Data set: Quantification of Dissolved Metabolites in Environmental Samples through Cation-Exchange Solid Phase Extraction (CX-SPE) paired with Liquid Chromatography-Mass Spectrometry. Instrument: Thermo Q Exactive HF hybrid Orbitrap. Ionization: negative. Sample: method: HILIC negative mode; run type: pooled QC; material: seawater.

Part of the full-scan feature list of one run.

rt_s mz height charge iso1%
542 228.932 6.9e4 - -
543 156.944 1.1e5 - -
543 123.970 5.0e4 - -
544 167.053 1.3e5 - -
544 127.076 8.0e4 - -
545 155.946 1.7e5 - -
545 180.066 1.6e5 - -
545 283.639 6.3e4 - -
545 174.954 2.5e5 - -
545 92.050 1.3e5 - -
545 144.975 7.5e4 - -
545 212.134 4.8e4 - -
546 115.076 1.1e5 - -
546 157.086 3.9e4 - -
547 162.960 1.1e5 - -
547 292.892 7.4e4 - -
547 132.029 5.7e4 - -
547 118.050 5.2e4 - -
548 122.967 1.9e5 - -
548 377.984 4.3e4 - -
549 176.997 4.1e4 - -
550 77.969 2.8e5 - -
550 94.962 5.6e4 - -
550 294.905 4.4e4 - -
551 255.100 3.8e4 - -
553 95.984 4.1e4 - -
554 176.083 4.0e4 - -
555 122.035 1.6e5 - -
555 180.926 5.0e4 - -
556 268.902 1.3e5 - -
556 88.003 1.1e5 - -
556 170.833 4.4e4 - -
557 224.013 2.4e5 - -
557 212.131 5.0e4 - -
557 140.933 3.8e4 - -
558 363.973 3.8e4 - -
559 187.109 3.0e5 - -
559 287.912 1.9e5 - -
559 364.890 1.2e5 - -
559 306.014 5.2e4 - -
